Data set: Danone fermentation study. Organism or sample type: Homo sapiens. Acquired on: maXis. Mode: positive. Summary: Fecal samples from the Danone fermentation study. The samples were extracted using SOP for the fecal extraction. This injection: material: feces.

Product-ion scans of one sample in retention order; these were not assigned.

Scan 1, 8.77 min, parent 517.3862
> 50 %:
517.383 515.356
15–50 %:
235.132 233.114
4–15 %:
319.350 301.254 234.119 213.164 212.134 177.128

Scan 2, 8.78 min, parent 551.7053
> 50 %:
551.705
4–15 %:
549.410 505.338 429.283 338.104 302.209 298.345 117.093 87.046 81.030

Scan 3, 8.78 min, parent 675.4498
> 50 %:
675.452 365.137
15–50 %:
672.972 366.136 337.102
4–15 %:
673.524 673.471 338.110 235.159 157.124

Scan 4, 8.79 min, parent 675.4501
> 50 %:
365.136
15–50 %:
675.451 673.469 672.973 366.141 337.106
4–15 %:
338.115 215.167 177.112 157.121

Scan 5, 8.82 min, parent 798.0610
> 50 %:
798.064 777.531 175.135 117.091
15–50 %:
795.561 794.524 778.042 749.022 99.080 87.043

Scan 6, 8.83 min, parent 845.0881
> 50 %:
845.083
15–50 %:
842.601 842.109 841.591 365.136
4–15 %:
843.570 843.097 841.906 337.109 117.092

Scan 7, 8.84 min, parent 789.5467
> 50 %:
786.521 786.016 785.514
15–50 %:
787.025 87.045
4–15 %:
787.531 786.589 785.604 175.135 117.091

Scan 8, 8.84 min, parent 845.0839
> 50 %:
845.084
15–50 %:
842.609 842.112
4–15 %:
843.568 843.107 841.576 563.370 447.292 365.130 233.175

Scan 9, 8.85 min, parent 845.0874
> 50 %:
845.084
15–50 %:
842.603 842.106
4–15 %:
843.576 843.103 389.255 365.136 337.112 117.091
≤ 4 %:
841.584

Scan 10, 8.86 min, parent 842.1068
> 50 %:
842.105
15–50 %:
840.572 839.599 622.419 561.372 365.141 313.203 215.146 175.131 117.092

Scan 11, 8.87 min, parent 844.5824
> 50 %:
844.584
15–50 %:
842.604 842.106
4–15 %:
117.089
≤ 4 %:
841.574 679.459 621.422 389.256 233.177 175.134

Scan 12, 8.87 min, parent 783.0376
> 50 %:
783.039 87.044
15–50 %:
781.058 780.552 779.514 779.448 763.512 762.509 229.142
4–15 %:
763.020

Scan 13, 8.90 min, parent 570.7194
> 50 %:
570.718
4–15 %:
567.569 312.319 311.315 215.150 175.132 117.091 87.044
≤ 4 %:
283.280 186.127

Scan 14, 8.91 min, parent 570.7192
> 50 %:
570.720
4–15 %:
567.569 563.379 283.280 157.107
≤ 4 %:
505.333 447.286 312.317 305.873 186.126

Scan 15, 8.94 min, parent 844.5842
> 50 %:
844.583
15–50 %:
842.609 842.107
≤ 4 %:
737.497 679.463 621.416 563.381 505.335 389.252 117.091

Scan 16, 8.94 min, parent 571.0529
> 50 %:
571.054
4–15 %:
563.381 284.285 283.286 247.827 215.144
≤ 4 %:
505.335 380.254 345.244 311.311

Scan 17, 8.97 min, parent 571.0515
> 50 %:
571.055
4–15 %:
389.253 312.319 311.316 283.284 282.277 273.188 267.181
≤ 4 %:
567.567 409.269

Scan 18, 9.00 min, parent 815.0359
> 50 %:
815.039
15–50 %:
813.064 812.565 812.059 87.043
4–15 %:
792.536 792.034 233.174 200.122 81.033

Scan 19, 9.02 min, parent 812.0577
> 50 %:
812.059 791.535 87.044
15–50 %:
810.090 809.590 792.536 792.035 203.130
4–15 %:
762.523 117.091

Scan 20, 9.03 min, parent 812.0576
> 50 %:
812.056 87.044
15–50 %:
810.078 809.567 792.532 792.034 791.542 337.104
4–15 %:
359.202 117.088

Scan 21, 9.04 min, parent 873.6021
> 50 %:
873.604
15–50 %:
871.628 871.128
≤ 4 %:
870.619 870.113 679.474 447.297 233.171 175.131 99.079

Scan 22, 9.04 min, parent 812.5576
> 50 %:
812.558 792.034 87.043
15–50 %:
809.582 792.530 791.531 337.113
4–15 %:
810.582 621.419 341.191

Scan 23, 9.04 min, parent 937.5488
> 50 %:
937.547
15–50 %:
935.532
4–15 %:
881.627 881.269 807.410 751.327 689.342 337.108 251.124
≤ 4 %:
413.040

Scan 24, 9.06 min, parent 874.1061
> 50 %:
874.107
15–50 %:
871.622 871.130
4–15 %:
872.604 872.132
≤ 4 %:
621.423 563.392 175.134 117.091 99.081

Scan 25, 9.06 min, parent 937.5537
> 50 %:
937.552
4–15 %:
935.544 933.644 881.466 835.487 807.412 751.348 677.286 337.106 87.047

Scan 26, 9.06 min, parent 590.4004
> 50 %:
590.401 587.552
15–50 %:
588.553
4–15 %:
588.884 588.389 310.311 117.093 99.079 81.031
≤ 4 %:
175.134

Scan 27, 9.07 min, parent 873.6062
> 50 %:
873.605
15–50 %:
871.627 871.130
≤ 4 %:
737.500 621.423 389.253 233.174 175.133 117.091 99.082

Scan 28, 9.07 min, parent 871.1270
> 50 %:
871.127
15–50 %:
795.544 737.500 621.418 563.385 505.337 447.298 389.253 175.132 117.092

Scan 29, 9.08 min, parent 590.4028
> 50 %:
590.403 587.552
15–50 %:
588.553
4–15 %:
447.300 310.313 267.173 186.123 117.092 81.032
≤ 4 %:
588.393

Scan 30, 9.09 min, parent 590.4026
> 50 %:
590.402 587.551
15–50 %:
588.551
4–15 %:
588.389 310.314 117.094
≤ 4 %:
505.336 247.829 228.817 81.030

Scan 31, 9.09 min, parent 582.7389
> 50 %:
186.123 117.090 81.032
15–50 %:
389.258 267.839 247.828 244.166 233.172 215.149 175.135

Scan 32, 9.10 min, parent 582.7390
> 50 %:
273.191 267.176 248.164 247.831 244.166 186.125 175.133 117.089 115.075 81.031

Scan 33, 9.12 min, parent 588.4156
> 50 %:
447.290 389.253 247.827 244.165 215.144 186.124 157.108 117.090 99.080 81.032

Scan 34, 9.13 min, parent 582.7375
> 50 %:
447.293 389.252 273.189 267.177 247.832 215.146 186.126 175.133 117.091 81.031

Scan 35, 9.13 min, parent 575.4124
> 50 %:
233.175 175.132 117.090 108.086
15–50 %:
447.290 215.151 195.150 186.124 137.105 87.045

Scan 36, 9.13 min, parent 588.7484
> 50 %:
447.290 117.091 81.030
15–50 %:
563.377 389.250 331.207 255.158 247.830 186.125 99.081

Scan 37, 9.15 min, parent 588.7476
> 50 %:
505.339 447.285 438.284 273.189 247.829 244.169 186.126 117.091 99.079 81.033

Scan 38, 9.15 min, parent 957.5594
> 50 %:
874.605 874.105 873.603
15–50 %:
875.110
4–15 %:
875.606 873.104 99.083
≤ 4 %:
876.114 874.002 872.612

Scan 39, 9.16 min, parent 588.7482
> 50 %:
447.289 380.246 117.092
15–50 %:
561.360 505.331 467.311 409.264 389.255 325.216 244.168

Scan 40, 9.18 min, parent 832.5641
> 50 %:
87.045
15–50 %:
258.163 203.128 200.124
4–15 %:
316.204 261.167 233.175 229.143 175.136 117.091

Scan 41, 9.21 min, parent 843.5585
> 50 %:
843.559
15–50 %:
841.577 841.079
4–15 %:
841.243 820.557 337.103 87.044
≤ 4 %:
841.900 821.056 417.252

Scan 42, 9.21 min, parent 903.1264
> 50 %:
903.130
15–50 %:
901.624 900.677 899.683 899.626 117.090
4–15 %:
900.148 739.511 587.544 175.135

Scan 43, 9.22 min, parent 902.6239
> 50 %:
902.624
15–50 %:
900.653 900.140 899.670
4–15 %:
737.516 679.462 233.177 117.092 81.030
≤ 4 %:
899.270

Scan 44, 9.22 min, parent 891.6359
> 50 %:
889.660 679.457 273.187 215.147 117.089 81.031
15–50 %:
447.304 233.174 115.074 101.097

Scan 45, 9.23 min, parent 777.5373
> 50 %:
777.536
15–50 %:
775.582 775.062
4–15 %:
774.529 353.233 313.196 175.135 157.123 87.045 81.031

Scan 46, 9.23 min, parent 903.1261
> 50 %:
903.127
15–50 %:
900.147
4–15 %:
901.609 901.153 900.666 899.670 233.176
≤ 4 %:
389.261 175.136 117.098

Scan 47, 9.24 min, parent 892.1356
> 50 %:
563.382 273.186 244.168 175.132 117.090
15–50 %:
889.661 679.460 621.426 233.176 186.123

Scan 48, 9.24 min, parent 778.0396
> 50 %:
778.035
15–50 %:
775.559 87.044
4–15 %:
776.055 775.502 775.056 756.999 293.202 258.162 81.031

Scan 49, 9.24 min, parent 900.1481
> 50 %:
900.154
15–50 %:
898.175 897.674 737.498 679.459 621.422 505.343 360.248 175.132 117.091

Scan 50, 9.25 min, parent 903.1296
> 50 %:
903.126
15–50 %:
900.152
4–15 %:
901.618 901.156 900.651
≤ 4 %:
679.456 563.378 389.258 175.132 117.092

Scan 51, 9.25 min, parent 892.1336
> 50 %:
889.662 447.289 302.212 273.186 233.174 175.132 117.090
15–50 %:
737.498 215.145 115.074

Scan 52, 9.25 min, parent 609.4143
> 50 %:
609.411
4–15 %:
505.337 447.291 302.210 247.829 233.178 215.147 186.121 175.134 117.091

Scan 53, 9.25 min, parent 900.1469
> 50 %:
900.144
15–50 %:
898.178 737.502 679.460 621.415 505.328 447.291 175.133 117.090 99.080

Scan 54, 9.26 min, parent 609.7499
> 50 %:
609.749
4–15 %:
273.187 186.125 175.132 117.090
≤ 4 %:
447.294 389.263 267.178 247.829 81.029

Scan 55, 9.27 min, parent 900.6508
> 50 %:
900.648
15–50 %:
899.138 737.504 679.464 621.412 563.390 505.337 233.178 175.131 117.091

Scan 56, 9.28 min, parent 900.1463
> 50 %:
900.147
15–50 %:
679.456
4–15 %:
898.174 897.675 621.417 563.378 505.337 447.297 175.133 117.091

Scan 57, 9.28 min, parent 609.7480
> 50 %:
609.748
4–15 %:
447.297 438.287 389.248 233.175 186.123 117.090 81.032
≤ 4 %:
380.244 267.178

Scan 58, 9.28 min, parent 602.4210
> 50 %:
447.293 389.251 267.180 247.828 215.147 186.124 175.134 117.090 99.081 81.031

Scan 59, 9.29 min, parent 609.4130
> 50 %:
609.414
4–15 %:
247.834 215.148 186.126 117.090
≤ 4 %:
447.294 244.166 233.175 99.080 81.031

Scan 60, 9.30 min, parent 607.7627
> 50 %:
505.331 389.250 267.175 247.832 186.125 117.092
15–50 %:
563.371 447.294 287.194 81.031

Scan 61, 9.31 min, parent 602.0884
> 50 %:
447.291 389.254 267.177 247.829 215.145 175.134 117.092
15–50 %:
380.247 186.123 81.031

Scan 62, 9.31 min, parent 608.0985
> 50 %:
563.382 505.334 447.292 409.267 267.176 248.165 244.167 186.127 117.092 99.081

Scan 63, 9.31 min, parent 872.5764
> 50 %:
872.578
15–50 %:
870.604 870.104 87.044
4–15 %:
850.575 850.072 849.573 117.092
≤ 4 %:
417.248 175.131

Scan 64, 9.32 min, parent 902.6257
> 50 %:
902.626
15–50 %:
900.650 900.148
≤ 4 %:
795.547 737.505 679.463 621.417 563.378 505.339 447.298

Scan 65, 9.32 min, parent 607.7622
> 50 %:
563.384 505.332 447.298 389.248 267.179 247.833 186.125 117.091 99.079
15–50 %:
390.256

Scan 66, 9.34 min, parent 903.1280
> 50 %:
903.128
15–50 %:
900.652 900.149
4–15 %:
901.151
≤ 4 %:
795.544 737.503 679.462 621.420 563.382 505.336

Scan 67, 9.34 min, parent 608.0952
> 50 %:
563.375 505.331 409.267 389.252 305.875 247.830 175.133 117.091 99.080 81.032

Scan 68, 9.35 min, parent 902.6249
> 50 %:
902.626
15–50 %:
900.651 900.149
≤ 4 %:
795.548 737.505 679.461 621.423 563.376 505.336 447.292

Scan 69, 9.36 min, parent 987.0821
> 50 %:
903.125 902.625
15–50 %:
904.133 903.629
4–15 %:
904.632 901.616
≤ 4 %:
905.138 902.121 337.116

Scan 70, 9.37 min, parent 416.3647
> 50 %:
416.363 151.076
4–15 %:
191.107 177.090 152.081 150.067 122.072
≤ 4 %:
220.142 149.102 123.080

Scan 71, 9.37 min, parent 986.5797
> 50 %:
903.628 903.128 902.625
15–50 %:
904.134
4–15 %:
904.631 337.107
≤ 4 %:
903.035 902.453 902.119 901.616

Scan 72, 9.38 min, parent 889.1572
> 50 %:
887.602 795.546 679.458 563.377 447.295 273.187 244.165 215.145 175.133 117.091

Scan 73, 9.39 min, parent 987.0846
> 50 %:
903.625 903.127 902.626
15–50 %:
904.130
4–15 %:
904.627
≤ 4 %:
902.137 902.086 901.645 901.595

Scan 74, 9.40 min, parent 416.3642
> 50 %:
416.366 151.076
4–15 %:
414.291 191.107 152.079 150.071
≤ 4 %:
414.323 241.070 206.127 128.049

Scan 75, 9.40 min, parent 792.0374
> 50 %:
792.037
15–50 %:
789.561 789.045 227.200 157.122 117.091
4–15 %:
790.067 190.903 133.086 81.033

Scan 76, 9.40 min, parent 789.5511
> 50 %:
789.559 786.576 786.519 786.021
15–50 %:
787.563 785.573 785.532 768.532 445.237 157.127

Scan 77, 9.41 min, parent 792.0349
> 50 %:
792.031
15–50 %:
789.557 789.058 768.521 157.122
4–15 %:
769.024 235.161 233.175 227.202 115.077

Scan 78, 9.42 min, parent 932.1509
> 50 %:
932.148
15–50 %:
930.642 929.682 929.169
4–15 %:
930.186 928.642 880.616 679.464 175.131 117.092

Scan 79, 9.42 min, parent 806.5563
> 50 %:
806.560
15–50 %:
804.581
4–15 %:
804.079 803.614 803.551 802.612 337.118 175.133 117.092 99.079

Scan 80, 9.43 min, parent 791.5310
> 50 %:
791.534
15–50 %:
789.558 789.056
4–15 %:
787.047 768.517 739.510 206.144 157.123 117.089 87.045

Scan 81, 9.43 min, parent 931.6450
> 50 %:
931.644
15–50 %:
929.668 929.172
4–15 %:
928.144 880.622 844.051 365.130 215.143 117.090
≤ 4 %:
447.291

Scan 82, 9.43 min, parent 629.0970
> 50 %:
629.093
15–50 %:
117.090
4–15 %:
621.420 563.387 505.335 389.257 215.143 208.913 99.080 81.032

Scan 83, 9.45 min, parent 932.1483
> 50 %:
932.148
4–15 %:
930.635 930.169 929.668 929.170
≤ 4 %:
928.670 927.688 795.541 563.386 117.090

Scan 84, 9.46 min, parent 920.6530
> 50 %:
917.623 917.120 302.208 215.147 175.133 117.091
15–50 %:
916.635 795.542 621.417 233.172

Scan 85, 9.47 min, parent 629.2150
> 50 %:
629.214
4–15 %:
302.267 244.212 186.158 175.167 117.113
≤ 4 %:
621.539 505.427 389.321 267.229

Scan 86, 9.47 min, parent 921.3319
> 50 %:
917.817 917.299 679.594 621.538 273.239 244.213 175.167 117.112
15–50 %:
737.640 233.221

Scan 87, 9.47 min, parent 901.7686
> 50 %:
901.770
15–50 %:
899.796 899.294 87.060
4–15 %:
897.823 879.765 879.267 878.774 737.642 117.113

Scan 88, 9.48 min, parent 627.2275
> 50 %:
621.540 389.326 233.220 215.186 186.162
15–50 %:
563.480 247.880 244.212 175.167 117.112

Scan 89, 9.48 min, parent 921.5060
> 50 %:
917.971 917.471 273.291 244.259 233.264 215.228 175.200 117.136 101.135
15–50 %:
186.194

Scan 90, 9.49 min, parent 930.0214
> 50 %:
930.024
15–50 %:
928.521 853.901 795.843 737.785 679.722 621.656 505.525 447.461 117.135

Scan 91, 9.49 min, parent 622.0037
> 50 %:
619.607 447.467 247.927 233.265 186.195 117.135 81.062
15–50 %:
619.676 175.200 115.119

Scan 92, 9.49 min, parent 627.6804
> 50 %:
563.588 505.529 447.460 248.255 247.925 215.228 186.195 175.200 117.136 87.078

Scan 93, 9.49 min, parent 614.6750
> 50 %:
117.135 108.126
15–50 %:
611.625 233.265 215.234 195.875 186.196 175.200 137.159 81.060

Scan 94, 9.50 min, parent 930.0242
> 50 %:
930.023
4–15 %:
928.520 927.551 795.845 737.784 679.719 621.652 563.593 505.528 175.200

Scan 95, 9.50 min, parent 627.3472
> 50 %:
621.658 505.525 447.467 389.400 273.287 248.261 247.926 175.199 117.134 99.118

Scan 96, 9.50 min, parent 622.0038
> 50 %:
619.601 618.982 447.465 233.264 215.224 117.135
15–50 %:
389.401 267.282 247.928 81.062

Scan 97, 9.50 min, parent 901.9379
> 50 %:
901.941
15–50 %:
899.964 899.461 87.077
4–15 %:
879.434 878.930 203.203 99.118
≤ 4 %:
899.634 879.930

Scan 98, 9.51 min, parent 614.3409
> 50 %:
186.198 175.200 137.159 117.135 108.128
15–50 %:
612.121 447.460 157.181 115.119 87.077

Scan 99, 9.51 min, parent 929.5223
> 50 %:
929.522
15–50 %:
737.784 679.717 621.654
4–15 %:
927.042 853.915 795.848 563.593 505.531 447.460

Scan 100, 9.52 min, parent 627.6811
> 50 %:
621.653 563.593 505.523 447.462 409.425 267.279 215.227 186.194 117.136 81.062

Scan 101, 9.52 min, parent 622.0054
> 50 %:
619.663 619.599 618.977 467.485 447.464 409.420 273.293 247.924 175.200 99.119

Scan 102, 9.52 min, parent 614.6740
> 50 %:
233.266 175.200 117.135 108.127
15–50 %:
447.461 215.231 195.880 195.222 137.158 99.117

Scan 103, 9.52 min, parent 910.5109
> 50 %:
291.329 233.263 175.199 117.136 115.119
15–50 %:
262.295 204.234 108.126 99.118 87.076

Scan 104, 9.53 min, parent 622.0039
> 50 %:
619.606 505.522 447.463 438.457 409.426 389.398 267.278 247.927 186.193 81.062

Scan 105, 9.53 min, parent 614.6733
> 50 %:
175.199 117.136 108.127 87.077
15–50 %:
505.529 233.262 215.230 166.190 137.159 101.134

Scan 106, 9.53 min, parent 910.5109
> 50 %:
291.331 262.294 233.264 175.200 117.135 101.134
15–50 %:
320.363 157.183 99.117 87.077

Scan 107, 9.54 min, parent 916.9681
> 50 %:
916.970
15–50 %:
795.846 737.784 679.723 621.651 447.468 302.322 273.291 175.199 117.137

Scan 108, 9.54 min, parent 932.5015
> 50 %:
932.501
4–15 %:
930.524 930.022 929.521
≤ 4 %:
795.844 737.779 679.717 621.654 563.593 447.465

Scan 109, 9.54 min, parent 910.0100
> 50 %:
291.331 262.296 233.263 175.201 117.136 115.118 108.128 101.134 99.118 87.078

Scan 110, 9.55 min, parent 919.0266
> 50 %:
917.474 916.973 795.848 737.783 679.719 273.291 175.199 117.136
15–50 %:
244.259 215.228

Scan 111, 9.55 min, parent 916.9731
> 50 %:
916.969 679.722 273.291 117.135
15–50 %:
737.781 621.655 563.587 505.529 244.258 175.200

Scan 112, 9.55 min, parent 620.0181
> 50 %:
563.592 505.527 467.488 447.465 409.427 389.402 380.392 247.923 186.196 117.136

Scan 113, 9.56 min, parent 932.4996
> 50 %:
932.501
15–50 %:
930.023
4–15 %:
930.522 929.520
≤ 4 %:
853.910 737.786 679.720 621.654 563.592 505.528

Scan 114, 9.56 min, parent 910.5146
> 50 %:
233.265 175.199 117.135
15–50 %:
291.329 262.296 157.181 115.120 101.135 99.119 87.077

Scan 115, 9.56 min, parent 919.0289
> 50 %:
917.468 916.972 737.783 679.720 621.655 563.592 505.527 273.290 175.199 117.136

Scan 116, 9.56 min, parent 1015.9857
> 50 %:
933.004 932.502 932.000
15–50 %:
933.502
4–15 %:
934.014
≤ 4 %:
1012.025 934.505 931.470 930.993 930.056

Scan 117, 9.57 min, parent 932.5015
> 50 %:
932.501
4–15 %:
930.525 930.025 929.521
≤ 4 %:
795.845 737.784 679.723 621.654 563.589 505.524

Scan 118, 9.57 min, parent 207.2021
> 50 %:
207.202 165.177
15–50 %:
148.145 83.092
4–15 %:
166.176 166.162 124.133
≤ 4 %:
170.072 148.122 125.129
